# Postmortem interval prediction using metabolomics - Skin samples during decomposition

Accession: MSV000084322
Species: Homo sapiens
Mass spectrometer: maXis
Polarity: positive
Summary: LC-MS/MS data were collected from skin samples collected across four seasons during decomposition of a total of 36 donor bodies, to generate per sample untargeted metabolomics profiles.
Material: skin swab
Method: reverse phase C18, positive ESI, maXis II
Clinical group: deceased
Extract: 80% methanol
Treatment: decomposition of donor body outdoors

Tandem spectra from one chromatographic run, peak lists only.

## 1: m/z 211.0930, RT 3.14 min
{98.983 -- 450 | 105.034 -- 900 | 109.053 -- 512 | 111.049 -- 441 | 122.105 -- 300 | 133.107 -- 309 | 146.089 -- 512 | 149.059 -- 2622 | 150.046 -- 565 | 150.066 -- 706 | 156.081 -- 371 | 163.115 -- 335 | 164.080 -- 371 | 164.111 -- 839 | 165.155 -- 477 | 174.079 -- 362 | 177.073 -- 662 | 182.125 -- 609 | 192.122 -- 441 | 193.101 -- 274 | 193.126 -- 512 | 195.101 -- 353 | 211.091 -- 10000}

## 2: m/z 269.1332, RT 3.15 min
{105.035 -- 212 | 114.061 -- 136 | 121.065 -- 224 | 141.090 -- 193 | 161.100 -- 311 | 163.071 -- 265 | 179.110 -- 224 | 181.052 -- 205 | 181.092 -- 227 | 194.106 -- 136 | 217.098 -- 140 | 223.086 -- 193 | 223.134 -- 193 | 223.182 -- 235 | 234.153 -- 303 | 235.118 -- 129 | 250.128 -- 159 | 251.139 -- 220 | 252.160 -- 212 | 253.111 -- 174 | 253.162 -- 189 | 253.183 -- 254 | 255.058 -- 170 | 255.094 -- 136 | 267.082 -- 239 | 267.111 -- 697 | 267.133 -- 648 | 269.134 -- 10000}

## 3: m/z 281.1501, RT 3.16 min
{98.028 -- 1390 | 106.999 -- 944 | 107.047 -- 10000 | 121.058 -- 994 | 133.078 -- 1225 | 147.073 -- 1887 | 153.050 -- 1937 | 154.118 -- 911 | 159.097 -- 1159 | 161.075 -- 1027 | 161.095 -- 2600 | 177.000 -- 944 | 177.128 -- 960 | 179.143 -- 960 | 187.111 -- 6309 | 188.111 -- 1259 | 221.068 -- 960 | 223.111 -- 927 | 224.130 -- 1109 | 225.178 -- 944 | 244.088 -- 1375 | 246.077 -- 1176 | 261.999 -- 977 | 263.156 -- 1027 | 263.214 -- 994 | 264.179 -- 1126 | 271.207 -- 994 | 279.206 -- 3494}

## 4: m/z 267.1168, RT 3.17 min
{91.051 -- 103 | 95.009 -- 141 | 109.065 -- 136 | 109.101 -- 239 | 131.000 -- 98 | 136.075 -- 189 | 137.029 -- 162 | 154.055 -- 115 | 165.135 -- 112 | 173.118 -- 150 | 177.068 -- 119 | 191.106 -- 236 | 193.082 -- 98 | 193.115 -- 112 | 195.105 -- 115 | 202.087 -- 179 | 202.130 -- 167 | 212.120 -- 148 | 221.100 -- 115 | 226.183 -- 155 | 230.070 -- 143 | 231.103 -- 122 | 249.102 -- 179 | 250.128 -- 138 | 250.146 -- 107 | 251.121 -- 158 | 265.199 -- 117 | 267.117 -- 10000}

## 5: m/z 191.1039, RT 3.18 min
{98.067 -- 701 | 100.080 -- 361 | 105.057 -- 646 | 107.047 -- 1194 | 111.054 -- 142 | 116.032 -- 580 | 123.047 -- 778 | 128.058 -- 449 | 132.051 -- 438 | 139.112 -- 635 | 144.111 -- 340 | 145.101 -- 537 | 147.062 -- 580 | 161.049 -- 329 | 163.114 -- 1041 | 172.072 -- 569 | 173.091 -- 2410 | 174.028 -- 285 | 174.097 -- 876 | 191.101 -- 10000}

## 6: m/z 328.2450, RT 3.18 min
{109.097 -- 275 | 129.054 -- 247 | 130.118 -- 340 | 140.105 -- 235 | 149.042 -- 294 | 153.125 -- 1020 | 158.114 -- 853 | 204.143 -- 260 | 209.115 -- 312 | 229.153 -- 260 | 250.216 -- 275 | 252.189 -- 1733 | 268.232 -- 368 | 270.201 -- 3870 | 271.212 -- 263 | 283.149 -- 340 | 292.226 -- 414 | 299.115 -- 241 | 299.150 -- 253 | 301.014 -- 269 | 309.130 -- 247 | 309.173 -- 346 | 310.227 -- 770 | 311.229 -- 260 | 326.169 -- 467 | 326.198 -- 739 | 326.229 -- 661 | 328.242 -- 10000}

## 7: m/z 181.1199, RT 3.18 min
{91.046 -- 1143 | 121.096 -- 1516 | 122.103 -- 901 | 134.103 -- 1055 | 135.115 -- 1956 | 155.112 -- 1340 | 162.017 -- 1143 | 163.074 -- 1384 | 163.107 -- 2527 | 164.131 -- 1121 | 181.119 -- 10000}

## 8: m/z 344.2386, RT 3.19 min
{105.030 -- 662 | 109.097 -- 241 | 130.120 -- 276 | 153.127 -- 313 | 154.120 -- 989 | 155.129 -- 581 | 158.113 -- 530 | 163.073 -- 3669 | 164.073 -- 300 | 172.130 -- 10000 | 173.132 -- 629 | 184.131 -- 354 | 252.198 -- 292 | 270.214 -- 260 | 273.190 -- 260 | 284.223 -- 305 | 291.196 -- 238 | 292.225 -- 364 | 307.197 -- 255 | 308.220 -- 386 | 311.174 -- 238 | 324.245 -- 279 | 326.205 -- 265 | 327.184 -- 321 | 328.233 -- 565 | 342.190 -- 437 | 342.262 -- 2559 | 344.241 -- 8882}

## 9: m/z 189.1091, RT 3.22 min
{93.057 -- 783 | 95.082 -- 848 | 97.063 -- 343 | 97.098 -- 1125 | 99.069 -- 1060 | 107.081 -- 1093 | 125.091 -- 3149 | 128.118 -- 1077 | 128.139 -- 995 | 129.971 -- 636 | 133.033 -- 1028 | 135.075 -- 1109 | 143.100 -- 995 | 153.076 -- 1109 | 170.121 -- 555 | 171.090 -- 1224 | 173.113 -- 815 | 174.111 -- 848 | 183.087 -- 620 | 189.110 -- 10000}

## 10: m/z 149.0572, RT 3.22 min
{93.066 -- 420 | 105.029 -- 555 | 105.056 -- 129 | 106.030 -- 833 | 107.042 -- 237 | 121.092 -- 352 | 149.057 -- 10000}

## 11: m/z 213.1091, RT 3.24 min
{93.046 -- 384 | 97.019 -- 231 | 105.009 -- 293 | 105.032 -- 1565 | 106.037 -- 3613 | 115.092 -- 245 | 121.099 -- 636 | 125.034 -- 266 | 131.085 -- 196 | 133.065 -- 405 | 137.032 -- 321 | 148.054 -- 419 | 149.012 -- 342 | 149.059 -- 2705 | 149.095 -- 1125 | 149.987 -- 405 | 150.060 -- 8218 | 150.094 -- 419 | 160.989 -- 580 | 163.107 -- 293 | 167.101 -- 224 | 173.115 -- 259 | 195.106 -- 650 | 196.127 -- 356 | 197.139 -- 398 | 211.058 -- 433 | 213.107 -- 10000}

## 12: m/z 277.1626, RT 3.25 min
{107.081 -- 3975 | 125.079 -- 3589 | 150.138 -- 3718 | 152.090 -- 2693 | 155.093 -- 2756 | 165.074 -- 3076 | 173.106 -- 3845 | 179.127 -- 2886 | 180.141 -- 3655 | 191.118 -- 3013 | 197.079 -- 2179 | 200.206 -- 1987 | 201.114 -- 3013 | 213.155 -- 4424 | 226.062 -- 2693 | 229.171 -- 2756 | 232.153 -- 2563 | 232.178 -- 2563 | 241.135 -- 3911 | 248.079 -- 2435 | 258.135 -- 2244 | 259.158 -- 10000 | 260.132 -- 2563 | 260.201 -- 3975 | 275.070 -- 3525 | 275.112 -- 3398 | 275.145 -- 3142 | 275.178 -- 8589}
